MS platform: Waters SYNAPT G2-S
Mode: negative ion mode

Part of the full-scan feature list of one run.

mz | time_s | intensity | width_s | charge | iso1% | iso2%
322.123 | 463 | 8.0e3 | 4 | - | - | -
331.085 | 463 | 7.9e3 | 13 | - | - | -
323.161 | 463 | 7.8e3 | 14 | - | - | -
493.173 | 463 | 7.8e3 | 5 | - | - | -
455.159 | 463 | 6.9e3 | 10 | - | - | -
591.145 | 463 | 4.8e3 | 4 | - | - | -
379.101 | 463 | 4.8e3 | 9 | - | - | -
397.024 | 463 | 3.9e3 | 6 | - | - | -
278.102 | 463 | 3.9e3 | 8 | - | - | -
366.201 | 463 | 3.3e3 | 14 | - | - | -
769.253 | 464 | 2.9e4 | 4 | - | - | -
345.120 | 464 | 2.8e4 | 7 | - | - | -
357.120 | 464 | 2.0e4 | 6 | - | - | -
533.130 | 464 | 1.2e4 | 4 | - | - | -
605.194 | 464 | 1.2e4 | 5 | - | - | -
195.113 | 464 | 1.1e4 | 4 | - | - | -
267.067 | 464 | 1.1e4 | 4 | - | - | -
441.118 | 464 | 1.0e4 | 6 | - | - | -
364.181 | 464 | 9.8e3 | 5 | - | - | -
268.073 | 464 | 9.8e3 | 4 | - | - | -
314.115 | 464 | 8.9e3 | 4 | - | - | -
162.022 | 464 | 8.8e3 | 7 | - | - | -
299.093 | 464 | 8.1e3 | 4 | - | - | -
820.390 | 464 | 7.1e3 | 4 | - | - | -
474.147 | 464 | 6.2e3 | 7 | - | - | -
329.140 | 464 | 6.1e3 | 9 | - | - | -
409.112 | 464 | 5.4e3 | 9 | - | - | -
356.153 | 464 | 5.0e3 | 6 | - | - | -
489.178 | 464 | 4.4e3 | 11 | - | - | -
315.125 | 464 | 4.2e3 | 26 | - | - | -
501.072 | 464 | 3.9e3 | 10 | - | - | -
401.201 | 464 | 3.9e3 | 13 | - | - | -
352.144 | 464 | 3.8e3 | 8 | - | - | -
336.121 | 464 | 3.7e3 | 22 | - | - | -
283.086 | 465 | 2.3e4 | 14 | - | - | -
292.123 | 465 | 2.2e4 | 6 | - | - | -
683.258 | 465 | 2.1e4 | 6 | 1 | 33 | -
501.109 | 465 | 1.9e4 | 6 | - | - | -
618.198 | 465 | 1.4e4 | 5 | - | - | -
587.141 | 465 | 1.3e4 | 6 | - | - | -
295.086 | 465 | 1.3e4 | 12 | - | - | -
1077.364 | 465 | 9.9e3 | 7 | - | - | -
284.151 | 465 | 9.6e3 | 5 | - | - | -
367.087 | 465 | 9.0e3 | 8 | - | - | -
318.139 | 465 | 7.9e3 | 5 | - | - | -
340.096 | 465 | 7.7e3 | 10 | - | - | -
392.181 | 465 | 7.1e3 | 13 | - | - | -
532.186 | 465 | 7.1e3 | 7 | - | - | -
383.135 | 465 | 6.3e3 | 8 | - | - | -
276.985 | 465 | 5.5e3 | 9 | - | - | -
442.185 | 465 | 5.2e3 | 24 | - | - | -
341.103 | 465 | 5.1e3 | 11 | - | - | -
346.097 | 465 | 5.0e3 | 8 | - | - | -
286.166 | 465 | 5.0e3 | 7 | - | - | -
399.185 | 465 | 4.9e3 | 12 | - | - | -
430.216 | 465 | 4.3e3 | 41 | - | - | -
512.086 | 465 | 4.2e3 | 6 | - | - | -
393.065 | 465 | 4.2e3 | 6 | - | - | -
411.076 | 465 | 3.8e3 | 24 | - | - | -
405.120 | 465 | 3.4e3 | 6 | - | - | -
643.171 | 465 | 3.2e3 | 6 | - | - | -
457.209 | 466 | 3.1e4 | 8 | 1 | 30 | -
990.497 | 466 | 2.2e4 | 5 | 1 | 52 | -
224.092 | 466 | 2.0e4 | 4 | - | - | -
497.165 | 466 | 1.7e4 | 6 | - | - | -
236.096 | 466 | 1.5e4 | 7 | - | - | -
322.097 | 466 | 1.4e4 | 5 | - | - | -
576.087 | 466 | 1.3e4 | 7 | - | - | -
629.121 | 466 | 1.2e4 | 9 | - | - | -
495.261 | 466 | 9.5e3 | 5 | - | - | -
281.070 | 466 | 9.2e3 | 5 | - | - | -
150.092 | 466 | 7.8e3 | 7 | - | - | -
509.204 | 466 | 7.8e3 | 23 | - | - | -
404.082 | 466 | 7.4e3 | 5 | - | - | -
448.072 | 466 | 7.4e3 | 5 | - | - | -
178.087 | 466 | 6.9e3 | 5 | - | - | -
329.070 | 466 | 6.0e3 | 6 | - | - | -
469.170 | 466 | 5.8e3 | 7 | - | - | -
437.147 | 466 | 4.9e3 | 23 | - | - | -
659.294 | 466 | 3.9e3 | 13 | - | - | -
319.140 | 468 | 3.1e4 | 6 | - | - | -
421.115 | 468 | 1.8e4 | 7 | - | - | -
545.259 | 468 | 1.7e4 | 8 | - | - | -
524.124 | 468 | 1.1e4 | 8 | - | - | -
776.221 | 468 | 1.1e4 | 6 | - | - | -
519.186 | 468 | 1.0e4 | 15 | - | - | -
467.147 | 468 | 9.4e3 | 5 | - | - | -
481.104 | 468 | 8.9e3 | 8 | - | - | -
1079.381 | 468 | 8.2e3 | 7 | - | - | -
657.183 | 468 | 8.1e3 | 5 | - | - | -
191.074 | 468 | 6.8e3 | 9 | - | - | -
263.150 | 468 | 5.8e3 | 5 | - | - | -
863.247 | 468 | 5.6e3 | 6 | - | - | -
613.088 | 468 | 4.8e3 | 7 | - | - | -
361.058 | 468 | 4.6e3 | 14 | - | - | -
681.242 | 468 | 4.2e3 | 6 | - | - | -
473.203 | 468 | 4.1e3 | 46 | - | - | -
240.034 | 468 | 3.7e3 | 6 | - | - | -
377.147 | 469 | 2.8e4 | 6 | - | - | -
337.133 | 469 | 2.1e4 | 7 | - | - | -
